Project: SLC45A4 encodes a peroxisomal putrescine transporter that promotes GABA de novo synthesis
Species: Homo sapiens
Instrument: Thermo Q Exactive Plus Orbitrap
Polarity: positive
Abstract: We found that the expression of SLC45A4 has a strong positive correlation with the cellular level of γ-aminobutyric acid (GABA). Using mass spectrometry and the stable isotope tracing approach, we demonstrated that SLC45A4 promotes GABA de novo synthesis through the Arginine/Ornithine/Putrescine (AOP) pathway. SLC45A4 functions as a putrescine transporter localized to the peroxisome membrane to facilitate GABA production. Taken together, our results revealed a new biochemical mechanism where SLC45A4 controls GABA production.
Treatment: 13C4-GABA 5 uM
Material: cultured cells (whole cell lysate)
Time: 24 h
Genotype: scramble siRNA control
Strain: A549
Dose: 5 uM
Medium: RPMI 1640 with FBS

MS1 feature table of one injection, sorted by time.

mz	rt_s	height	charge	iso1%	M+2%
774.541	79	2.2e5	1	49	-
738.540	79	1.8e5	1	51	-
860.613	79	1.8e5	-	-	-
818.601	79	1.7e5	1	67	-
864.646	79	1.4e5	-	-	-
828.549	79	1.4e5	1	49	-
799.541	79	1.3e5	-	-	-
797.526	79	7.7e4	-	-	-
817.588	79	7.4e4	-	-	-
571.931	79	6.2e4	-	-	-
157.049	79	4.9e4	-	-	-
370.354	79	4.8e4	-	-	-
792.550	79	2.9e5	1	69	-
399.769	79	2.7e5	-	-	-
798.596	79	2.0e5	1	48	-
770.509	79	1.7e5	-	-	-
844.651	79	1.3e5	1	58	-
777.558	79	1.1e5	-	-	-
714.504	79	1.0e5	-	-	-
863.632	79	9.9e4	-	-	-
782.058	79	9.5e4	-	-	-
769.050	79	8.3e4	-	-	-
410.761	79	8.2e4	-	-	-
888.644	79	7.9e4	-	-	-
854.565	79	7.7e4	-	-	-
710.511	79	7.3e4	-	-	-
731.573	79	6.0e4	-	-	-
837.539	79	5.8e4	-	-	-
800.614	79	2.4e5	1	47	-
740.554	79	2.3e5	-	-	-
738.504	79	1.7e5	1	58	-
783.066	79	1.2e5	-	-	-
764.555	79	1.0e5	-	-	-
822.632	79	1.0e5	1	54	-
820.580	79	8.9e4	-	-	-
688.525	79	8.4e4	-	-	-
788.518	79	8.2e4	-	-	-
796.074	79	7.5e4	-	-	-
184.073	79	6.7e4	-	-	-
639.675	79	6.4e4	-	-	-
865.571	79	6.1e4	-	-	-
722.510	80	2.9e5	1	49	-
798.537	80	2.4e5	-	-	-
764.520	80	2.2e5	1	44	-
702.505	80	1.9e5	-	-	-
816.621	80	1.4e5	1	65	-
714.540	80	1.3e5	1	52	-
693.524	80	1.3e5	-	-	-
398.761	80	1.3e5	-	-	-
232.169	80	1.2e5	-	-	-
865.649	80	9.0e4	-	-	-
722.593	80	8.8e4	-	-	-
821.622	80	8.2e4	-	-	-
890.659	80	8.0e4	-	-	-
178.122	80	6.3e4	-	-	-
712.524	80	6.2e4	-	-	-
752.518	80	2.8e5	1	62	-
790.534	80	2.5e5	1	62	-
815.633	80	2.1e5	-	-	-
691.509	80	1.3e5	-	-	-
779.538	80	1.1e5	-	-	-
830.519	80	7.3e4	-	-	-
712.489	80	4.7e4	-	-	-
726.502	80	2.4e5	1	43	-
700.526	80	2.3e5	1	51	-
764.595	80	1.8e5	-	-	-
728.556	80	1.8e5	1	45	-
674.510	80	1.6e5	1	34	-
741.558	80	8.5e4	-	-	-
771.068	80	8.1e4	-	-	-
320.341	80	7.0e4	-	-	-
293.195	80	6.3e4	-	-	-
703.545	81	1.6e5	-	-	-
313.333	81	1.3e5	2	65	-
791.608	81	1.3e5	1	43	-
864.568	81	1.2e5	-	-	-
836.539	81	9.1e4	-	-	-
758.060	81	9.0e4	-	-	-
259.153	81	7.4e4	-	-	-
256.154	81	7.1e4	-	-	-
698.510	81	7.0e4	-	-	-
262.113	81	4.0e4	-	-	-
385.753	81	2.0e5	2	44	-
700.488	81	1.1e5	-	-	-
703.508	81	9.8e4	-	-	-
676.489	81	9.1e4	-	-	-
87.056	81	6.4e4	-	-	-
164.078	81	4.7e4	-	-	-
128.107	81	4.5e4	-	-	-
161.110	82	5.8e4	-	-	-
300.289	82	2.6e5	1	25	-
342.354	82	1.0e5	-	-	-
344.329	82	9.9e4	-	-	-
359.163	82	8.4e4	-	-	-
731.604	82	7.1e4	-	-	-
235.154	82	4.7e4	-	-	-
813.681	82	1.7e5	1	52	-
625.659	82	1.3e5	-	-	-
713.711	82	1.3e5	1	40	-
400.270	82	1.3e5	-	-	-
